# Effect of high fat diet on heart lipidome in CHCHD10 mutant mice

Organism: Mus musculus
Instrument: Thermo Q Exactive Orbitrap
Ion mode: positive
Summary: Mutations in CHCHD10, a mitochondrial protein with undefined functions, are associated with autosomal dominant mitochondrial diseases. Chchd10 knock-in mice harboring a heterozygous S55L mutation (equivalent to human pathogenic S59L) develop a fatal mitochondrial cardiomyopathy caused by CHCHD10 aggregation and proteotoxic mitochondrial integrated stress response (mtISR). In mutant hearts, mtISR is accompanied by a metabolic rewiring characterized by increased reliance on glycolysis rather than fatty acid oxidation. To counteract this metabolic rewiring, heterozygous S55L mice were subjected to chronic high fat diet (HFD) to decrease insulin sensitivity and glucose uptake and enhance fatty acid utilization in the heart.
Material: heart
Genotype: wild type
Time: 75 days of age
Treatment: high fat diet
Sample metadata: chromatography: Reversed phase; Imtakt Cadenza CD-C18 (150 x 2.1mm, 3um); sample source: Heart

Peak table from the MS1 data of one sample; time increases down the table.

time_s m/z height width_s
108 630.0711 2.5e5 6
109 608.0890 4.5e5 7
110 489.1144 1.1e6 6
110 786.1641 1.0e6 7
110 689.2106 5.4e5 5
110 487.1161 4.7e5 6
110 892.2899 3.0e5 5
110 544.0844 2.4e5 6
111 348.0700 5.7e6 5
111 349.0541 3.0e6 7
111 369.2494 2.7e6 7
111 399.1441 1.8e6 4
111 301.1520 1.4e6 5
111 405.2089 9.8e5 5
111 343.2337 9.3e5 5
111 276.1914 7.3e5 5
111 385.1285 6.5e5 5
111 305.0469 6.0e5 6
111 338.0301 5.6e5 6
111 364.0646 3.5e5 8
111 484.2763 3.0e5 6
111 613.1592 2.5e5 6
111 384.0889 2.5e5 5
112 258.1099 1.9e6 6
112 357.2130 1.8e6 7
112 369.2130 5.7e5 7
114 284.1368 1.2e6 6
114 282.1194 4.3e5 7
115 296.0657 3.9e6 7
115 265.1114 1.3e6 9
115 371.0360 1.0e6 13
115 408.9919 5.5e5 6
115 268.1629 5.0e5 8
115 370.0519 4.5e5 11
115 393.0179 3.3e5 11
115 298.0636 2.6e5 5
115 408.0078 2.5e5 6
116 280.0917 1.1e6 7
116 387.0098 9.4e5 12
116 265.2119 7.5e5 6
116 323.0837 6.3e5 6
116 274.8729 5.7e5 5
116 258.8991 5.2e5 5
116 264.8442 4.8e5 5
116 307.2224 4.4e5 6
116 286.1048 4.0e5 6
116 321.9342 3.6e5 5
116 424.9655 3.3e5 6
116 310.0563 2.6e5 6
116 348.0121 2.5e5 6
117 332.2539 2.1e6 7
117 285.1277 1.8e6 6
117 267.1102 1.8e6 7
117 448.0981 8.7e5 5
117 337.9080 7.2e5 6
117 285.8947 6.4e5 7
117 344.2540 6.4e5 6
117 339.0110 6.3e5 5
117 269.9207 6.2e5 7
117 259.8921 5.8e5 6
117 354.0104 5.7e5 6
117 279.1102 5.7e5 7
117 569.8592 5.6e5 5
117 353.8820 5.4e5 6
117 416.1971 5.2e5 7
117 424.8595 5.1e5 5
117 275.8660 5.0e5 5
117 327.8794 4.4e5 5
117 270.0637 4.0e5 11
117 386.0257 4.0e5 12
117 365.2278 3.8e5 6
117 354.9946 3.8e5 8
117 253.9468 3.8e5 5
117 390.9146 3.8e5 5
117 343.8533 3.6e5 5
117 409.2710 3.5e5 11
117 251.1362 3.5e5 9
117 288.0744 3.4e5 9
117 432.1714 3.2e5 7
117 317.8507 3.1e5 5
117 323.2173 3.1e5 7
117 261.8892 3.0e5 5
117 400.9435 3.0e5 3
117 390.2593 3.0e5 12
117 277.8633 2.9e5 5
117 296.0198 2.7e5 8
117 480.8210 2.7e5 3
117 385.9583 2.7e5 5
117 432.8911 2.6e5 5
117 376.9761 2.6e5 5
117 333.8245 2.5e5 5
118 332.9558 3.8e6 6
118 364.9038 3.4e6 6
118 495.9265 2.8e6 6
118 511.9005 2.2e6 6
118 329.0253 1.6e6 7
118 344.9994 1.6e6 7
118 457.9706 1.4e6 6
118 317.0289 1.4e6 7
118 479.9526 1.3e6 5
118 658.8971 1.0e6 6
118 406.8885 9.4e5 6
118 366.9013 9.2e5 6
118 316.9820 9.0e5 6
118 422.8623 8.2e5 5
118 527.8746 8.1e5 6
118 642.9233 8.0e5 5
118 442.0431 7.5e5 6
118 369.9844 7.5e5 6
118 301.0549 7.0e5 6
118 354.9845 6.8e5 6
118 464.0253 6.5e5 5
118 497.9236 6.4e5 6
118 333.0026 5.9e5 7
118 295.0002 5.9e5 6
118 334.9526 5.3e5 5
118 674.8705 5.0e5 6
118 313.0516 5.0e5 6
118 408.8855 4.5e5 5
118 401.1137 4.5e5 14
118 408.9240 4.4e5 6
118 306.1881 4.4e5 10
118 660.8945 4.3e5 5
118 479.9994 4.3e5 6
118 370.9685 4.1e5 7
118 392.9498 4.0e5 6
118 604.9672 3.9e5 5
118 805.8925 3.9e5 3
118 571.8567 3.7e5 5
118 468.8892 3.7e5 6
118 416.9171 3.7e5 6
118 484.8631 3.6e5 6
118 587.8306 3.5e5 7
118 326.0303 3.5e5 9
118 365.1051 3.2e5 7
118 534.0066 3.2e5 7
118 438.8364 3.1e5 5
118 783.9114 3.1e5 5
118 469.0961 3.1e5 9
118 585.8333 3.1e5 8
118 529.8725 3.0e5 3
118 440.8338 3.0e5 7
118 516.9812 2.9e5 5
118 626.9490 2.8e5 6
118 676.8684 2.7e5 3
118 305.9183 2.7e5 8
118 459.9672 2.6e5 3
118 381.0785 2.6e5 7
118 626.9957 2.5e5 7
118 501.0069 2.5e5 5
120 435.9886 2.7e6 6
120 398.0327 2.5e6 6
120 539.0214 2.4e6 6
120 422.1388 1.9e6 7
120 414.0066 1.9e6 6
120 473.9446 1.8e6 6
120 523.0477 1.7e6 6
120 451.9625 1.7e6 6
120 262.1645 1.5e6 9
120 251.0362 1.4e6 7
120 454.0400 1.4e6 6
120 420.0144 1.3e6 5
120 310.9740 9.9e5 6
120 636.9150 8.8e5 5
120 561.0035 8.4e5 5
120 620.9410 7.4e5 5
120 332.0959 6.9e5 8
120 501.0657 6.8e5 5
120 322.0544 6.7e5 8
120 438.1128 6.3e5 7
120 489.9187 6.2e5 5
120 458.0166 5.1e5 6
120 686.0175 5.0e5 5
120 326.9478 4.8e5 7
120 470.0143 4.8e5 5
120 438.0660 4.7e5 7
120 476.0223 4.5e5 5
120 576.9770 4.5e5 6
120 545.0292 4.4e5 5
120 453.9593 4.3e5 6
120 475.9418 4.3e5 5
120 491.9961 4.2e5 5
120 598.9592 4.1e5 6
120 321.8922 4.0e5 8
120 404.0876 3.9e5 6
120 264.1427 3.9e5 5
120 723.9731 3.8e5 6
120 848.9875 3.8e5 6
120 582.9855 3.8e5 5
120 288.9918 3.8e5 6
120 599.5476 3.7e5 10
120 745.9555 3.7e5 5
120 707.9998 3.6e5 6
120 400.0285 3.5e5 5
120 441.9964 3.5e5 5
120 761.9287 3.5e5 5
120 821.8673 3.5e5 5
120 870.9698 3.4e5 5
120 416.0030 3.4e5 6
120 273.0180 3.3e5 5
120 279.1911 3.1e5 7
120 321.2017 3.1e5 7
120 701.9916 3.0e5 6
120 439.0694 2.7e5 8
120 614.9328 2.7e5 6
120 638.9127 2.6e5 6
120 605.0138 2.6e5 5
121 269.0876 4.8e6 8
121 262.1282 1.5e6 18
121 282.0483 9.3e5 9
121 559.1503 7.2e5 7
121 585.2874 7.1e5 7
121 811.0320 5.3e5 5
121 652.4105 4.9e5 6
121 376.0505 4.6e5 6
121 284.0985 4.3e5 7
121 673.3400 3.4e5 7
121 315.1425 3.4e5 8
121 666.1137 3.3e5 5
121 773.0755 3.3e5 5
121 420.0608 3.1e5 5
121 545.0763 3.1e5 5
121 644.1322 3.0e5 3
121 254.0688 2.9e5 9
121 717.3660 2.7e5 5
121 300.0840 2.7e5 16
121 266.0743 2.5e5 8
121 483.2197 2.5e5 5
121 253.0320 2.4e5 6
122 400.1571 2.9e6 8
122 575.1242 2.6e6 9
122 497.2353 1.5e6 7
122 276.1802 1.4e6 8
122 564.3584 1.0e6 7
122 541.2615 9.9e5 8
122 608.3845 6.0e5 7
122 629.3134 4.8e5 7
122 554.2541 3.6e5 7
122 439.1934 3.3e5 6
122 395.1672 2.9e5 10
122 537.1683 2.9e5 8
122 516.2987 2.6e5 8
122 351.1413 2.5e5 7
123 476.3060 1.9e6 8
123 453.2090 1.9e6 8
123 268.1036 1.8e6 8
123 520.3324 1.5e6 8
123 480.2774 7.0e5 10
123 427.1080 5.8e5 7
123 300.2774 4.7e5 10
124 365.1568 2.4e6 7
124 409.1828 2.2e6 8
124 432.2801 2.2e6 7
124 388.2535 2.2e6 8
124 443.0820 1.4e6 8
124 371.2272 6.9e5 8
124 327.2008 4.3e5 7
124 295.0659 3.5e5 7
124 311.0396 3.5e5 7
124 786.1634 3.3e5 16
124 415.2533 3.1e5 7
125 344.2274 1.6e6 7
125 321.1306 1.3e6 7
125 300.2013 6.8e5 8
125 277.1044 6.3e5 7
125 260.1853 4.0e5 7
125 283.1747 3.9e5 7
126 304.2115 2.9e6 9
126 258.0735 5.3e5 7
128 298.0965 5.9e5 8
128 361.1388 5.0e5 8
130 544.3323 2.6e5 7
130 690.4262 2.6e5 7
131 359.1032 6.2e5 8
131 646.4004 4.2e5 7
131 286.2009 2.6e5 10
132 602.3741 5.3e5 8
132 330.2271 3.1e5 8
134 558.3480 6.6e5 7
134 514.3220 5.3e5 8
134 310.2008 4.9e5 10
135 533.3253 1.2e6 8
135 462.2669 6.9e5 8
135 498.2881 4.9e5 8
135 470.2957 4.6e5 7
135 399.1442 3.9e5 56
135 516.2988 3.2e5 8
135 426.2693 2.5e5 7
138 615.4033 3.0e5 7
140 332.2428 4.3e6 10
145 353.2319 7.1e5 12
146 409.1983 6.8e5 13
152 358.2586 1.3e6 11
153 314.2323 3.0e5 14
162 316.2481 5.1e5 10
167 384.2742 1.8e6 10
168 360.2742 4.7e6 10
168 478.1972 1.2e6 16
168 516.1533 4.2e5 17
175 266.1516 2.8e5 11
191 386.2895 5.1e6 11
191 583.2545 1.1e6 10
193 342.2633 4.1e5 10
194 416.2576 3.0e6 11
196 414.2142 8.6e5 10
196 372.3187 7.9e5 93
196 491.3945 5.3e5 11
196 852.6306 5.1e5 8
197 768.5362 3.1e6 7
197 751.5099 1.4e6 6
197 329.0042 1.1e6 10
197 331.0012 5.3e5 10
198 327.0075 1.5e6 7
198 394.2684 1.2e6 10
198 435.3321 7.2e5 10
200 398.2403 4.7e5 13
200 505.4104 4.6e5 12
203 412.3049 2.7e6 12
206 473.2638 3.3e5 10
207 432.2374 5.6e6 8
207 344.2790 2.7e6 10
207 453.1667 1.7e6 8
207 502.3154 7.5e5 10
207 459.2481 6.0e5 8
207 516.3312 5.2e5 10
207 281.1379 3.3e5 8
207 474.2847 2.9e5 7
208 488.2998 4.4e5 10
208 570.3165 3.9e5 10
208 368.2790 3.6e5 23
208 437.1925 3.0e5 10
211 583.7561 2.6e5 6
211 605.2360 2.5e5 11
212 583.2543 4.0e6 11
213 343.2950 3.5e5 9
218 388.3052 5.2e6 13
220 288.2529 1.1e6 9
225 387.1927 2.4e6 9
225 432.2506 1.3e6 9
225 425.1485 6.0e5 9
225 409.1745 2.8e5 9
226 488.3136 2.6e5 9
235 370.2949 2.4e6 11
237 429.2663 4.8e5 10
237 304.2995 2.7e5 9
245 414.3210 4.6e6 15
249 392.2540 8.3e5 9
249 493.3746 5.7e5 10
250 396.3105 1.4e6 10
256 583.2549 1.2e6 9
256 385.2734 4.1e5 11
256 645.3033 2.6e5 10
258 570.2825 2.4e6 10
258 478.3214 1.6e6 11
258 592.2644 3.5e5 10
260 566.3240 7.6e5 10
264 542.3237 4.9e5 11
266 440.3365 3.3e6 13
266 464.3367 5.6e5 10
267 621.3027 5.1e6 8
267 643.2847 2.6e6 10
267 603.2922 1.9e6 8
267 638.3293 9.9e5 8
267 432.1913 6.6e5 11
267 659.2550 6.2e5 8
267 665.2666 6.1e5 11
267 298.2736 4.0e5 8
268 280.2631 5.9e5 8
269 437.3733 3.9e5 8
270 546.2822 4.5e5 10
274 337.2733 8.3e5 10
274 597.3033 4.7e5 10
274 619.2852 2.9e5 10
277 385.2734 2.9e5 9
278 490.3525 5.0e5 10
282 468.3082 7.3e5 9
285 288.2530 2.5e6 9
285 518.3241 1.8e6 10
285 310.2350 7.8e5 9
286 396.3105 8.2e5 12
296 466.3525 3.2e5 13
296 531.2690 3.2e5 5
298 337.2730 1.3e6 8
298 472.3414 8.7e5 6
298 509.2868 3.5e5 6
299 723.4436 4.5e5 6
299 704.2620 3.8e5 13
299 844.5976 3.6e5 9
299 690.2451 3.1e5 8
300 468.3076 4.9e6 8
300 1173.6254 8.6e5 7
300 626.3915 5.3e5 8
300 670.2627 4.8e5 9
300 623.3162 4.3e5 8
300 691.2736 2.5e5 8
301 550.3284 9.4e5 10
301 675.2992 9.2e5 9
301 495.3261 7.9e5 8
301 587.3129 7.5e5 7
301 624.4660 7.4e5 5
